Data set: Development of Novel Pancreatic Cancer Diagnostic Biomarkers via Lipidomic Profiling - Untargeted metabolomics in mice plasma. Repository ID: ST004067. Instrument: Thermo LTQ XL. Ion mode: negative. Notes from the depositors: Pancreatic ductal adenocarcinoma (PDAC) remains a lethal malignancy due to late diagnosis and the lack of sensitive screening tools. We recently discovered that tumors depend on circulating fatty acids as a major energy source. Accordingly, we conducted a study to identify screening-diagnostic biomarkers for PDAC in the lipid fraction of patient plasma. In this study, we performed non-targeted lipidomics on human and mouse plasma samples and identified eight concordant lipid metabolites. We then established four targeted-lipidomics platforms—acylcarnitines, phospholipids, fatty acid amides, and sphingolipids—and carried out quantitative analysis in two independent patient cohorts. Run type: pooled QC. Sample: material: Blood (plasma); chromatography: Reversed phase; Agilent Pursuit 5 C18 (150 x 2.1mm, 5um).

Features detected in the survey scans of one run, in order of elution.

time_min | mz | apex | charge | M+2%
6.98 | 748.5 | 1.7e6 | 1 | 14
6.98 | 146.0 | 2.7e5 | - | -
6.98 | 93.4 | 1.9e5 | - | -
7.00 | 469.3 | 7.8e5 | 1 | -
7.00 | 515.4 | 3.4e5 | - | -
7.00 | 740.5 | 2.3e5 | - | -
7.00 | 115.3 | 2.3e5 | - | -
7.00 | 409.4 | 1.8e5 | - | -
7.00 | 327.3 | 1.8e5 | - | -
7.00 | 313.3 | 1.8e5 | - | -
7.00 | 439.4 | 1.7e5 | - | -
7.00 | 341.3 | 1.5e5 | - | -
7.00 | 369.3 | 1.4e5 | - | -
7.03 | 355.3 | 1.5e5 | - | -
7.03 | 243.2 | 9.2e4 | - | -
7.05 | 698.5 | 6.3e5 | 1 | -
7.05 | 495.3 | 4.4e5 | - | -
7.05 | 113.0 | 1.6e5 | - | -
7.05 | 285.2 | 1.2e5 | - | -
7.09 | 173.0 | 7.9e4 | - | -
7.13 | 187.0 | 4.6e4 | - | -
7.13 | 175.0 | 3.7e4 | - | -
7.16 | 778.6 | 3.0e4 | - | -
7.16 | 878.6 | 2.8e4 | - | -
7.23 | 804.6 | 9.7e4 | 1 | -
7.23 | 790.5 | 3.7e4 | 1 | -
7.25 | 171.0 | 1.1e4 | - | -
7.36 | 854.6 | 6.2e4 | 1 | -
7.36 | 572.4 | 2.5e4 | - | -
7.36 | 327.3 | 1.4e4 | - | -
7.37 | 766.5 | 2.4e5 | 1 | 13
7.37 | 115.3 | 2.9e4 | - | -
7.39 | 303.2 | 2.7e4 | - | -
7.39 | 313.3 | 1.4e4 | - | -
7.47 | 832.6 | 1.2e4 | - | -
7.49 | 742.5 | 7.8e4 | 1 | -
7.55 | 103.0 | 1.4e5 | - | -
7.55 | 111.0 | 2.4e4 | - | -
7.57 | 830.6 | 1.1e5 | 1 | -
7.57 | 187.0 | 7.0e4 | - | -
7.57 | 175.0 | 5.6e4 | - | -
7.57 | 207.0 | 2.4e4 | - | -
7.57 | 138.0 | 1.8e4 | - | -
7.59 | 774.5 | 6.2e4 | 1 | -
7.59 | 77.2 | 1.9e4 | - | -
7.66 | 113.0 | 3.4e4 | - | -
7.66 | 669.6 | 2.5e4 | - | -
7.77 | 750.5 | 1.5e5 | 1 | -
7.77 | 856.6 | 5.8e4 | 1 | -
7.77 | 175.0 | 2.4e4 | - | -
7.80 | 239.1 | 2.0e4 | - | -
7.81 | 543.5 | 6.7e4 | - | -
7.81 | 776.6 | 4.7e4 | - | -
7.81 | 285.2 | 4.3e4 | - | -
7.81 | 299.3 | 4.1e4 | - | -
7.81 | 341.3 | 2.9e4 | - | -
7.84 | 852.7 | 3.6e4 | - | -
7.87 | 609.6 | 3.9e4 | - | -
7.87 | 257.2 | 3.8e4 | - | -
7.89 | 229.0 | 2.6e4 | - | -
7.92 | 229.2 | 3.5e4 | - | -
7.92 | 243.2 | 3.3e4 | - | -
7.92 | 113.0 | 3.3e4 | - | -
7.92 | 355.3 | 2.8e4 | - | -
7.94 | 201.1 | 2.5e4 | - | -
7.95 | 726.5 | 6.0e4 | 1 | -
7.97 | 383.4 | 2.4e4 | - | -
8.00 | 115.3 | 3.2e4 | - | -
8.02 | 752.6 | 4.9e4 | - | -
8.02 | 844.6 | 4.5e4 | - | -
8.05 | 369.3 | 2.8e4 | - | -
8.06 | 327.3 | 3.7e4 | - | -
8.12 | 806.6 | 3.1e4 | - | -
8.15 | 728.6 | 2.7e4 | - | -
8.20 | 103.0 | 1.2e5 | - | -
8.20 | 187.0 | 1.0e5 | - | -
8.20 | 175.0 | 6.8e4 | - | -
8.21 | 832.6 | 9.8e4 | 1 | -
8.21 | 173.0 | 7.4e4 | - | -
8.21 | 527.4 | 5.5e4 | - | -
8.21 | 111.0 | 4.0e4 | - | -
8.23 | 239.1 | 2.2e4 | - | -
8.26 | 638.6 | 3.8e4 | - | -
8.37 | 855.7 | 5.4e4 | 1 | -
8.45 | 173.1 | 5.1e4 | - | -
8.45 | 713.6 | 4.1e4 | - | -
8.45 | 201.1 | 3.3e4 | - | -
8.45 | 341.3 | 3.0e4 | - | -
8.45 | 664.6 | 2.9e4 | - | -
8.46 | 215.1 | 2.9e4 | - | -
8.46 | 115.3 | 2.8e4 | - | -
8.46 | 669.6 | 2.8e4 | - | -
8.46 | 355.3 | 2.6e4 | - | -
8.49 | 690.6 | 1.4e5 | 1 | -
8.50 | 229.2 | 3.9e4 | - | -
8.50 | 680.6 | 2.5e4 | - | -
8.57 | 858.6 | 3.0e4 | - | -
8.59 | 828.7 | 8.9e4 | 1 | -
8.65 | 854.7 | 1.6e5 | 1 | -
8.67 | 684.6 | 2.8e5 | 1 | -
